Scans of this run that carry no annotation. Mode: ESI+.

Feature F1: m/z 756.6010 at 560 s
{"mz": [184.071,337.242,397.285,397.299,636.539,696.585,754.196,756.606],
 "intensity": [1,14,1,1,1,28,1,100]}

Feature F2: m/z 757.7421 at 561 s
{"mz": [100.113,184.078,281.047,337.240,338.241,417.325,696.563,696.589,697.588,757.742],
 "intensity": [16,3,3,20,13,3,2,4,66,100]}

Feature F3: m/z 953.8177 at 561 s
{"mz": [149.024,205.085,279.160,296.185,360.355,639.638,640.630,658.639,675.664],
 "intensity": [4,10,41,1,7,1,100,6,38]}

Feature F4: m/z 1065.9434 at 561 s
{"mz": [149.024,261.149,279.161,360.348,391.284,408.315,640.627,675.664,1048.845,1065.937],
 "intensity": [9,6,6,5,100,5,81,38,6,81]}

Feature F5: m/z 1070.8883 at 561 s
{"mz": [413.267,414.268,663.445,680.621,1070.897],
 "intensity": [78,1,1,82,100]}

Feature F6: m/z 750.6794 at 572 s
{"mz": [88.113,445.298,479.408,493.414,507.437,577.518,715.594,732.748,748.162,750.672],
 "intensity": [18,1,1,1,1,1,1,1,1,100]}

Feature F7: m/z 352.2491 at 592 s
{"mz": [74.097,86.100,279.158,335.283,352.248],
 "intensity": [100,2,2,2,41]}

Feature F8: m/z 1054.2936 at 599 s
{"mz": [184.072,185.078,221.084,281.052,355.070,429.089,503.107,577.134,1037.263,1054.292],
 "intensity": [5,1,2,4,9,6,5,1,2,100]}

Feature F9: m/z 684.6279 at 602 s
{"mz": [243.212,369.351,439.376,467.413,649.599,649.653,667.584,667.620,667.653,684.620],
 "intensity": [3,69,7,8,15,7,4,3,6,100]}

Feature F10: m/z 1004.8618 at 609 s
{"mz": [100.112,101.108,102.128,1004.854],
 "intensity": [1,1,17,100]}

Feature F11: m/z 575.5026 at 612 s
{"mz": [149.023,150.026,205.085,206.090,239.237,279.159,280.163,573.653,575.503],
 "intensity": [13,5,10,6,1,20,24,1,100]}

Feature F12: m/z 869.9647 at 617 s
{"mz": [261.219,551.501,571.477,573.475,575.496,577.518,597.492,782.570,811.614,811.671],
 "intensity": [20,51,36,33,20,28,54,100,38,42]}

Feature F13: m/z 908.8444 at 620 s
{"mz": [264.268,282.278,563.513,579.514,586.592,604.599,890.735,890.829],
 "intensity": [11,2,2,2,11,100,6,22]}

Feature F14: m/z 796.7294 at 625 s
{"mz": [184.074,369.355,495.430,495.456,509.461,523.475,537.470,537.482,551.508,796.740],
 "intensity": [5,3,5,3,3,55,2,5,19,100]}

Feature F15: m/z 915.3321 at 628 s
{"mz": [59.063,608.862,609.864,610.869,611.876,612.882,613.889,614.891,912.406,915.329],
 "intensity": [1,1,12,69,71,55,29,4,3,100]}

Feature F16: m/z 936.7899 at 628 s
{"mz": [264.268,311.236,589.515,591.531,614.622,637.513,649.516,918.860,919.774,936.799],
 "intensity": [3,1,1,29,5,4,5,28,4,100]}

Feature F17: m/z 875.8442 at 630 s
{"mz": [263.238,575.503,576.506,577.518,578.521,601.519,602.522,604.537,840.755,858.764],
 "intensity": [7,66,88,64,85,70,100,11,7,41]}

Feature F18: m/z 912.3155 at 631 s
{"mz": [591.529,606.846,607.854,608.860,609.866,610.872,611.880,612.883,613.889,912.313],
 "intensity": [3,2,24,28,25,19,14,9,4,100]}

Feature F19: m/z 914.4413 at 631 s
{"mz": [608.861,609.867,610.874,611.879,612.886,613.892,614.896,896.867,911.409],
 "intensity": [11,91,100,83,52,23,4,1,3]}

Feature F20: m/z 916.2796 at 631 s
{"mz": [609.870,609.926,610.873,611.879,612.886,613.892,614.896,913.410],
 "intensity": [1,1,19,100,97,54,8,4]}

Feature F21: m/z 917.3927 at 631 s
{"mz": [610.878,610.926,611.880,612.884,613.891,614.897,615.902,914.413],
 "intensity": [2,1,24,100,77,16,1,4]}

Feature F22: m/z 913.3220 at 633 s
{"mz": [591.530,592.536,608.854,609.862,610.871,611.875,612.886,613.887,895.858,913.319],
 "intensity": [4,4,20,22,17,12,7,3,3,100]}

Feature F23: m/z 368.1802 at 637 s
{"mz": [88.112,89.115,90.118,102.088,130.159,323.308,326.343,351.238,351.310,368.177],
 "intensity": [100,48,7,5,3,9,3,4,4,5]}

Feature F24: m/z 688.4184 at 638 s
{"mz": [161.138,189.163,327.263,367.346,369.354,392.292,671.497,671.539],
 "intensity": [2,2,1,1,100,8,17,7]}

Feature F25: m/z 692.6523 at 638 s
{"mz": [135.116,147.117,161.132,162.136,243.211,244.213,369.351,370.355,371.358,675.599],
 "intensity": [2,3,3,2,2,2,55,100,73,5]}

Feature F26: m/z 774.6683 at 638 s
{"mz": [60.045,102.092,102.129,343.202,344.198,369.349,370.358,371.361,470.439,774.675],
 "intensity": [2,48,18,4,4,29,4,5,2,100]}

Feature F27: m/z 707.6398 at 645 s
{"mz": [59.062,217.194,383.357,383.368,384.369,385.375,386.376,690.536,690.627,707.645],
 "intensity": [17,1,1,2,10,7,3,1,1,100]}

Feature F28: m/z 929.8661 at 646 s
{"mz": [600.505,602.521,604.533,606.549,628.536,629.550,630.553,631.565,632.569,912.807],
 "intensity": [42,44,34,27,33,44,87,50,100,74]}

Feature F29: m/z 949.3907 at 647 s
{"mz": [301.138,603.537,604.538,612.881,613.892,643.928,644.938,645.945,933.792,949.395],
 "intensity": [5,1,2,10,7,2,24,11,2,100]}

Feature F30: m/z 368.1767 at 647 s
{"mz": [88.113,89.117,90.121,101.058,135.116,233.223,247.258,281.102,323.317,333.279],
 "intensity": [100,51,7,4,2,2,2,2,13,6]}

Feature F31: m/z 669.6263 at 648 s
{"mz": [147.117,148.121,161.132,162.135,244.215,369.353,370.355,371.359,372.362,669.627],
 "intensity": [2,2,2,2,2,23,84,100,47,80]}

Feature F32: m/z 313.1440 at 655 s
{"mz": [88.113,91.056,149.024,187.030,205.089,212.099,226.984,245.220,263.236,313.145],
 "intensity": [6,62,100,5,30,5,10,5,5,46]}

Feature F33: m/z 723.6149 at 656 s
{"mz": [327.221,355.273,369.352,607.388,608.486,608.562,663.454,706.453,706.502,723.604],
 "intensity": [2,2,2,2,2,4,6,1,12,100]}

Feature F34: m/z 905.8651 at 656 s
{"mz": [575.500,576.504,603.534,604.537,605.548,606.554,607.565,608.567,631.563,632.569],
 "intensity": [23,42,52,100,39,81,32,63,29,67]}

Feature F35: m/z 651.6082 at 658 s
{"mz": [81.073,219.210,243.212,281.242,287.274,349.307,363.324,369.352,375.329,651.600],
 "intensity": [2,1,1,2,2,2,15,25,4,100]}

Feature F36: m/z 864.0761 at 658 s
{"mz": [562.515,563.538,564.534,566.556,589.550,590.548,604.524,604.548,846.784,846.813],
 "intensity": [5,37,100,5,4,9,6,4,10,5]}

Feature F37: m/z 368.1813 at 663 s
{"mz": [88.113,89.116,90.120,102.092,102.128,149.024,199.966,323.319,351.241,368.180],
 "intensity": [100,49,8,2,2,1,1,3,1,2]}

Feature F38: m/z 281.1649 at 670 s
{"mz": [121.028,122.031,123.033,149.024,150.027,151.029,205.086,206.089,207.092,281.166],
 "intensity": [4,3,3,56,82,100,4,7,19,20]}

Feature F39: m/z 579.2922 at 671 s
{"mz": [301.141,579.291],
 "intensity": [100,23]}

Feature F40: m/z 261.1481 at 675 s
{"mz": [98.979,102.132,140.004,140.981,142.035,158.992,160.006,160.036,201.061,242.973],
 "intensity": [54,48,21,21,42,59,56,82,100,37]}

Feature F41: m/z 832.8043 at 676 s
{"mz": [503.482,531.505,533.534,535.544,559.542,561.562,587.569,649.511,773.498,832.811],
 "intensity": [1,3,8,37,31,16,1,2,2,100]}

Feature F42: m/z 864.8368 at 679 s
{"mz": [537.524,563.542,565.554,577.521,591.569,593.587,605.552,619.606,847.810,864.827],
 "intensity": [2,23,70,8,41,13,8,3,14,100]}

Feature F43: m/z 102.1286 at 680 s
{"mz": [53.005,57.072,58.068,60.047,60.084,61.068,72.083,74.098,84.082,102.127],
 "intensity": [1,3,14,87,22,2,3,10,3,100]}

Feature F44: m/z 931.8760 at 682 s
{"mz": [370.352,604.537,632.608,633.621,634.604,914.828,914.862,921.804,921.842,931.869],
 "intensity": [3,3,4,3,9,3,3,7,4,100]}

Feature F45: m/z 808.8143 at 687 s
{"mz": [184.070,257.243,479.484,507.517,535.543,563.572,625.515,749.513,773.626,808.806],
 "intensity": [3,2,3,9,97,3,3,7,1,100]}

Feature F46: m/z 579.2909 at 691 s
{"mz": [301.141,579.292],
 "intensity": [100,19]}

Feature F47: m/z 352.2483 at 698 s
{"mz": [74.098,86.097,279.093,352.249],
 "intensity": [100,1,2,45]}

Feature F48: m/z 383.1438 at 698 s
{"mz": [301.141,383.146],
 "intensity": [100,10]}

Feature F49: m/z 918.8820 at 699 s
{"mz": [575.502,593.582,603.529,614.894,617.587,619.599,621.613,645.614,901.849,918.874],
 "intensity": [3,3,10,4,24,8,79,12,8,100]}

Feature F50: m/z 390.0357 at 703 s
{"mz": [88.113,121.105,243.184,263.234,269.009,294.926,355.052,355.250,355.284,373.319],
 "intensity": [18,10,15,23,31,16,40,47,100,18]}

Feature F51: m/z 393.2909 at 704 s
{"mz": [71.086,149.023,150.027,151.028,167.034,168.036,169.041,280.162,281.170,393.293],
 "intensity": [4,100,71,48,10,10,8,10,7,86]}

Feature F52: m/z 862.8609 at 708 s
{"mz": [533.528,535.544,561.558,563.573,589.594,591.598,780.547,845.723,845.815,862.854],
 "intensity": [4,2,18,36,14,11,3,2,2,100]}

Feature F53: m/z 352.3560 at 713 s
{"mz": [74.098,279.093,352.357],
 "intensity": [100,1,80]}

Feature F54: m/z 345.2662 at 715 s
{"mz": [98.983,104.992,262.981,285.165,304.148,309.242,327.254,328.013,328.081,329.005],
 "intensity": [11,25,100,44,15,13,10,10,85,24]}

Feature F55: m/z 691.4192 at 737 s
{"mz": [301.141,369.351,370.355,413.265,691.414],
 "intensity": [32,6,8,100,36]}

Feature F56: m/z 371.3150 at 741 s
{"mz": [59.063,111.044,129.054,147.065,166.952,241.180,259.192,266.980,268.977,371.316],
 "intensity": [12,11,34,10,28,11,14,11,100,63]}

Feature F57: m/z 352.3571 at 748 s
{"mz": [74.098,88.113,149.022,279.094,352.357],
 "intensity": [100,1,1,1,78]}

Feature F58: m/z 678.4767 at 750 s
{"mz": [177.108,291.229,580.537,617.175,617.196,618.073,618.180,643.648,661.452,678.478],
 "intensity": [1,2,21,2,1,1,25,1,10,100]}

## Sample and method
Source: Mus musculus
Study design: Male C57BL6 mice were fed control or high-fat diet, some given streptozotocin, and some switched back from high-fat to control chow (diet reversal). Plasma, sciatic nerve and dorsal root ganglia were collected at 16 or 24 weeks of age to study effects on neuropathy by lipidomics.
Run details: strain: C57BL/6; treatment: high-fat diet plus streptozotocin; time: 16 weeks of age; material: plasma
Title: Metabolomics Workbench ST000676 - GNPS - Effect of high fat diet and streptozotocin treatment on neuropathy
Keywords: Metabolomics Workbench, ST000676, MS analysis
